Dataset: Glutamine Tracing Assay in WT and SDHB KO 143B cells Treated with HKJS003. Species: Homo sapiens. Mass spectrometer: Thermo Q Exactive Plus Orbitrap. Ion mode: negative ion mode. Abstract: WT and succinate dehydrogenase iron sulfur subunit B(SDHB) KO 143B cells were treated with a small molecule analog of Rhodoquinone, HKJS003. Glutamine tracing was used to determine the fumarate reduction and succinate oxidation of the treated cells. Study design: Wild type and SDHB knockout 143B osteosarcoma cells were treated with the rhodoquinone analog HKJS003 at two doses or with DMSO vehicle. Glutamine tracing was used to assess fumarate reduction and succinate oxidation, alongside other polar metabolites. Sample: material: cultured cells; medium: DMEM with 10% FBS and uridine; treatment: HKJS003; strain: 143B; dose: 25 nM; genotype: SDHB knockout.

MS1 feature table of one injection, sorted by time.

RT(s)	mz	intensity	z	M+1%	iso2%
253	117.045	4.6e4	-	-	-
255	137.037	5.2e4	-	-	-
255	136.040	5.0e4	-	-	-
256	162.959	1.3e5	-	-	-
256	236.060	6.4e4	-	-	-
256	133.065	5.7e4	-	-	-
259	147.030	7.2e4	-	-	-
259	104.024	6.2e4	-	-	-
259	84.019	4.5e4	-	-	-
259	172.070	4.5e4	-	-	-
260	177.041	6.0e4	-	-	-
260	97.028	4.6e4	-	-	-
262	132.011	2.1e5	-	-	-
262	218.068	5.6e4	-	-	-
262	88.011	4.5e4	-	-	-
263	277.018	1.3e5	1	10	-
266	110.975	2.0e5	-	-	-
266	99.044	4.9e4	-	-	-
266	302.059	4.8e4	-	-	-
268	142.040	8.0e4	-	-	-
268	256.059	7.6e4	-	-	-
268	241.083	6.5e4	-	-	-
268	230.068	5.5e4	-	-	-
268	131.043	5.2e4	-	-	-
268	185.111	5.0e4	-	-	-
268	137.071	4.9e4	-	-	-
269	218.094	2.3e5	-	-	-
269	144.029	8.7e4	-	-	-
269	180.033	5.4e4	-	-	-
269	309.113	5.0e4	-	-	-
269	184.961	4.6e4	-	-	-
269	111.044	4.6e4	-	-	-
269	318.029	2.3e5	-	-	-
271	219.100	1.4e5	-	-	-
271	544.296	1.2e5	-	-	-
271	321.081	1.0e5	-	-	-
271	254.080	8.7e4	-	-	-
271	558.311	6.7e4	1	45	-
271	445.200	1.7e5	1	25	-
271	530.280	1.4e5	1	31	-
272	459.197	3.6e5	1	21	-
272	244.100	1.2e5	-	-	-
272	168.066	1.1e5	-	-	-
272	180.041	4.7e4	-	-	-
272	489.164	5.1e4	-	-	-
273	303.081	2.9e5	-	-	-
273	76.003	2.5e5	-	-	-
273	117.019	1.2e5	-	-	-
273	229.134	7.9e4	1	24	-
273	193.073	7.6e4	-	-	-
273	226.073	7.1e4	-	-	-
273	148.062	6.3e4	-	-	-
273	172.070	6.1e4	-	-	-
273	151.039	5.6e4	-	-	-
273	227.105	4.5e4	-	-	-
274	400.055	8.3e4	-	-	-
274	481.179	8.2e4	-	-	-
275	218.114	2.2e5	-	-	-
275	218.086	6.4e4	-	-	-
275	218.205	6.1e4	-	-	-
275	429.191	5.9e4	-	-	-
275	233.191	4.6e4	-	-	-
276	262.067	1.8e5	1	15	-
276	196.072	6.6e4	-	-	-
276	516.264	6.1e4	-	-	-
276	278.041	5.2e4	-	-	-
276	159.102	4.7e4	-	-	-
278	84.950	9.4e4	-	-	-
278	308.116	8.1e4	-	-	-
278	178.061	6.8e4	-	-	-
278	218.068	5.9e4	-	-	-
278	133.065	4.8e4	-	-	-
278	169.123	4.6e4	-	-	-
278	228.127	1.1e5	-	-	-
278	392.069	8.6e4	-	-	-
279	172.062	3.0e5	-	-	-
279	198.078	2.9e5	-	-	-
279	82.953	2.8e5	-	-	-
279	93.008	2.8e5	-	-	-
279	116.024	2.1e5	-	-	-
279	146.035	2.0e5	-	-	-
279	158.046	1.9e5	-	-	-
279	117.019	1.6e5	-	-	-
279	200.094	1.6e5	-	-	-
279	120.019	1.5e5	-	-	-
279	214.073	1.4e5	-	-	-
279	204.088	1.3e5	-	-	-
279	212.094	1.3e5	-	-	-
279	89.013	1.2e5	-	-	-
279	155.035	1.2e5	-	-	-
279	94.003	1.2e5	-	-	-
279	203.093	1.2e5	-	-	-
279	162.078	1.1e5	-	-	-
279	211.073	1.1e5	-	-	-
279	160.062	1.1e5	-	-	-
279	174.067	1.0e5	-	-	-
279	135.030	1.0e5	-	-	-
279	159.030	9.8e4	-	-	-
279	147.030	9.7e4	-	-	-
279	188.057	9.7e4	-	-	-
279	132.019	9.5e4	-	-	-
279	158.035	9.2e4	-	-	-
279	169.051	9.2e4	-	-	-
279	151.050	8.8e4	-	-	-
279	182.047	8.2e4	-	-	-
279	199.062	8.1e4	-	-	-
279	122.071	8.0e4	-	-	-
279	115.014	7.8e4	-	-	-
279	177.041	7.6e4	-	-	-
279	188.093	7.6e4	-	-	-
279	151.062	7.6e4	-	-	-
279	176.046	7.2e4	-	-	-
279	185.046	6.7e4	-	-	-
279	104.024	6.5e4	-	-	-
279	158.054	6.5e4	-	-	-
279	141.030	5.9e4	-	-	-
279	76.987	5.6e4	-	-	-
279	176.057	5.5e4	-	-	-
279	219.088	4.9e4	-	-	-
279	172.051	4.9e4	-	-	-
279	244.084	4.6e4	-	-	-
279	123.030	4.6e4	-	-	-
281	156.056	1.0e5	-	-	-
281	164.082	9.4e4	-	-	-
281	199.073	8.0e4	-	-	-
284	101.060	3.1e5	-	-	-
284	190.036	6.5e4	-	-	-
284	178.903	5.0e4	-	-	-
285	129.055	3.1e5	-	-	-
285	148.006	6.3e4	-	-	-
286	166.017	3.1e5	-	-	-
286	163.039	7.7e4	-	-	-
286	131.047	7.6e4	-	-	-
286	144.066	7.1e4	-	-	-
286	99.044	4.8e4	-	-	-
287	235.072	8.1e4	-	-	-
288	89.013	1.5e5	-	-	-
288	117.019	1.4e5	-	-	-
288	228.089	1.4e5	-	-	-
288	135.067	1.3e5	-	-	-
288	107.037	1.3e5	-	-	-
288	110.043	1.1e5	-	-	-
288	142.040	9.9e4	-	-	-
288	224.094	7.1e4	-	-	-
288	84.027	7.0e4	-	-	-
288	117.928	5.7e4	-	-	-
288	104.024	5.1e4	-	-	-
288	230.068	4.9e4	-	-	-
288	151.039	4.9e4	-	-	-
288	227.105	4.8e4	-	-	-
288	173.118	4.6e4	-	-	-
289	126.055	4.7e4	-	-	-
290	405.165	5.3e4	-	-	-
291	146.045	2.9e5	-	-	-
291	164.064	1.7e5	-	-	-
291	425.121	8.3e4	1	23	-
292	265.044	2.4e5	-	-	-
292	178.017	7.4e4	-	-	-
292	89.036	5.9e4	-	-	-
292	153.091	4.8e4	-	-	-
292	308.063	7.6e4	-	-	-
294	198.078	3.5e5	-	-	-
294	115.039	3.5e5	-	-	-
294	133.991	3.5e5	-	-	-
294	213.089	3.4e5	-	-	-
294	76.003	3.1e5	-	-	-
294	187.062	2.8e5	-	-	-
294	225.089	2.6e5	-	-	-
294	216.088	2.5e5	-	-	-
294	110.024	2.5e5	-	-	-
294	200.056	2.3e5	-	-	-
294	158.046	2.3e5	-	-	-
294	161.082	2.1e5	-	-	-
294	214.073	2.1e5	-	-	-
294	210.078	2.1e5	-	-	-
294	94.003	2.0e5	-	-	-
294	201.078	2.0e5	-	-	-
294	152.046	2.0e5	-	-	-
294	135.030	1.9e5	-	-	-
294	212.094	1.8e5	-	-	-
294	204.064	1.8e5	-	-	-
294	196.062	1.7e5	-	-	-
294	155.035	1.7e5	-	-	-
294	138.030	1.7e5	-	-	-
294	120.019	1.7e5	-	-	-
294	203.093	1.6e5	-	-	-
294	188.057	1.5e5	-	-	-
294	191.057	1.5e5	-	-	-
294	191.093	1.5e5	-	-	-
294	174.067	1.4e5	-	-	-
294	115.014	1.4e5	-	-	-
294	162.078	1.4e5	-	-	-
294	541.223	1.4e5	-	-	-
294	140.046	1.4e5	-	-	-
294	211.073	1.3e5	-	-	-
294	169.051	1.3e5	-	-	-
294	156.056	1.3e5	-	-	-
294	147.030	1.3e5	-	-	-
294	151.062	1.2e5	-	-	-
294	188.093	1.1e5	-	-	-
294	255.100	1.1e5	-	-	-
294	151.050	1.1e5	-	-	-
294	162.030	1.0e5	-	-	-
294	143.035	1.0e5	-	-	-
294	193.073	1.0e5	-	-	-
294	178.062	9.9e4	-	-	-
294	117.045	9.8e4	-	-	-
294	205.073	9.8e4	-	-	-
294	229.084	9.5e4	-	-	-
294	140.034	9.2e4	-	-	-
294	135.019	9.0e4	-	-	-
294	142.050	8.8e4	-	-	-
294	199.062	8.8e4	-	-	-
294	187.073	8.6e4	-	-	-
294	227.104	8.6e4	-	-	-
294	176.046	8.3e4	-	-	-
294	126.019	8.2e4	-	-	-
294	180.066	8.2e4	-	-	-
294	137.966	8.2e4	-	-	-
294	185.046	8.1e4	-	-	-
294	72.008	7.8e4	-	-	-
294	170.046	7.6e4	-	-	-
294	149.035	7.3e4	-	-	-
294	176.057	6.5e4	-	-	-
294	266.116	5.9e4	-	-	-
294	197.082	5.9e4	-	-	-
294	124.039	5.8e4	-	-	-
294	162.055	5.1e4	-	-	-
294	189.041	5.0e4	-	-	-
294	97.110	4.9e4	-	-	-
294	199.097	4.8e4	-	-	-
294	231.100	4.7e4	-	-	-
294	227.093	4.5e4	-	-	-
294	222.078	4.5e4	-	-	-
294	487.133	1.1e5	1	24	-
294	584.274	6.2e4	1	19	-
295	569.255	3.2e5	1	32	-
295	351.133	2.6e5	1	19	-
295	434.142	8.7e4	-	-	-
295	326.125	8.4e4	-	-	-
295	152.034	6.5e4	-	-	-
295	244.059	4.7e4	-	-	-
295	430.123	1.1e5	-	-	-
295	425.014	4.6e4	1	26	-
296	136.990	2.8e5	-	-	-
296	173.046	2.4e5	-	-	-
296	132.019	1.4e5	-	-	-
296	117.020	1.3e5	-	-	-
296	159.030	1.2e5	-	-	-
296	165.068	1.2e5	-	-	-
296	174.078	1.2e5	-	-	-
296	164.081	1.1e5	-	-	-
296	199.073	8.3e4	-	-	-
296	215.093	7.6e4	-	-	-
296	164.062	7.3e4	-	-	-
296	240.089	6.4e4	-	-	-
296	232.084	6.4e4	-	-	-
296	452.106	6.0e4	-	-	-
296	133.065	6.0e4	-	-	-
296	391.126	5.6e4	1	25	-
296	245.078	5.5e4	-	-	-
296	164.003	5.2e4	-	-	-
296	244.084	5.0e4	-	-	-
296	253.084	5.0e4	-	-	-
296	289.068	5.0e4	-	-	-
296	136.039	4.7e4	-	-	-
298	583.270	1.7e5	-	-	-
298	338.037	1.6e5	1	9	-
298	180.033	5.3e4	-	-	-
298	281.019	5.0e4	-	-	-
298	96.044	4.9e4	-	-	-
298	180.989	4.9e4	-	-	-
298	111.044	4.7e4	-	-	-
299	164.082	6.8e4	-	-	-
302	249.049	1.4e5	-	-	-
302	310.029	5.3e4	-	-	-
302	305.037	7.5e4	-	-	-
304	137.986	7.0e4	-	-	-
305	153.091	5.9e4	-	-	-
305	135.019	5.6e4	-	-	-
305	126.055	5.1e4	-	-	-
307	115.014	7.9e4	-	-	-
307	117.045	5.2e4	-	-	-
307	126.019	5.0e4	-	-	-
307	83.013	4.5e4	-	-	-
308	162.959	1.8e5	-	-	-
308	156.056	7.4e4	-	-	-
308	149.035	5.8e4	-	-	-
308	159.030	5.7e4	-	-	-
308	203.057	4.8e4	-	-	-
308	158.054	4.8e4	-	-	-
309	135.030	1.5e5	-	-	-
309	104.024	8.7e4	-	-	-
309	155.035	6.9e4	-	-	-
309	84.027	5.4e4	-	-	-
309	143.034	5.1e4	-	-	-
309	173.118	4.5e4	-	-	-
311	88.996	2.6e5	-	-	-
311	194.905	2.3e5	-	-	-
311	89.012	1.3e5	-	-	-
311	189.057	1.1e5	-	-	-
311	117.019	7.7e4	-	-	-
311	155.070	7.6e4	-	-	-
311	292.141	7.0e4	-	-	-
311	241.072	5.6e4	-	-	-
312	89.028	2.9e5	-	-	-
312	89.017	2.1e5	-	-	-
312	89.012	1.4e5	-	-	-
312	228.932	8.2e4	-	-	-
312	72.992	5.3e4	-	-	-
314	92.033	2.8e5	-	-	-
314	221.012	7.4e4	-	-	-
314	168.049	5.9e4	-	-	-
314	151.039	5.3e4	-	-	-
314	188.939	5.0e4	-	-	-
315	270.976	2.3e5	-	-	-
315	71.013	2.3e5	-	-	-
315	288.986	2.1e5	-	-	-
315	115.020	1.8e5	-	-	-
315	173.957	7.0e4	-	-	-
315	131.070	6.2e4	-	-	-
315	77.968	6.1e4	-	-	-
315	287.990	5.9e4	-	-	-
315	204.913	5.5e4	-	-	-
315	220.101	4.7e4	-	-	-
317	146.045	2.2e5	-	-	-
317	192.998	1.2e5	-	-	-
317	97.110	5.7e4	-	-	-
317	174.954	5.3e4	-	-	-
318	89.032	2.0e5	-	-	-
318	226.083	1.2e5	-	-	-
318	199.133	7.0e4	-	-	-
320	172.062	3.4e5	-	-	-
320	93.008	3.0e5	-	-	-
320	149.046	2.9e5	-	-	-
320	210.078	2.4e5	-	-	-
320	225.089	2.4e5	-	-	-
320	190.073	2.2e5	-	-	-
320	134.071	2.0e5	-	-	-
320	164.046	1.9e5	-	-	-
320	158.046	1.8e5	-	-	-
320	135.055	1.8e5	-	-	-
320	165.077	1.6e5	-	-	-
320	161.082	1.6e5	-	-	-
320	164.082	1.6e5	-	-	-
320	196.062	1.4e5	-	-	-
320	211.073	1.4e5	-	-	-
320	188.057	1.3e5	-	-	-
320	204.089	1.3e5	-	-	-
320	174.078	1.3e5	-	-	-
320	239.105	1.2e5	-	-	-
320	199.062	1.2e5	-	-	-
320	162.078	1.2e5	-	-	-
320	159.030	1.1e5	-	-	-
320	230.105	1.0e5	-	-	-
320	199.073	9.6e4	-	-	-
320	205.073	9.6e4	-	-	-
320	158.035	9.1e4	-	-	-
320	172.070	9.1e4	-	-	-
320	252.101	8.8e4	-	-	-
320	153.030	8.7e4	-	-	-
320	251.105	8.4e4	-	-	-
320	229.084	8.4e4	-	-	-
320	218.068	8.3e4	-	-	-
320	201.089	8.1e4	-	-	-
320	113.060	7.8e4	-	-	-
320	232.084	7.8e4	-	-	-
320	127.014	7.8e4	-	-	-
320	240.089	7.6e4	-	-	-
320	213.149	7.2e4	-	-	-
320	244.084	6.9e4	-	-	-
320	124.039	6.9e4	-	-	-
320	185.046	6.4e4	-	-	-
320	230.068	6.2e4	-	-	-
320	249.090	6.0e4	-	-	-
320	257.116	6.0e4	-	-	-
320	117.045	5.6e4	-	-	-
320	126.019	5.3e4	-	-	-
320	253.085	5.3e4	-	-	-
320	180.077	4.8e4	-	-	-
320	240.100	4.7e4	-	-	-
320	243.100	9.6e4	-	-	-
320	255.100	9.5e4	-	-	-
320	241.084	8.3e4	-	-	-
321	114.019	3.5e5	-	-	-
321	138.066	3.3e5	-	-	-
321	111.055	2.7e5	-	-	-
321	116.024	2.5e5	-	-	-
321	117.020	1.9e5	-	-	-
321	138.030	1.6e5	-	-	-
321	115.014	1.6e5	-	-	-
321	135.030	1.6e5	-	-	-
321	98.035	1.5e5	-	-	-
321	135.067	1.4e5	-	-	-
321	104.024	1.4e5	-	-	-
321	132.019	1.2e5	-	-	-
321	178.061	1.2e5	-	-	-
321	151.062	1.2e5	-	-	-
321	115.050	1.1e5	-	-	-
321	188.093	1.1e5	-	-	-
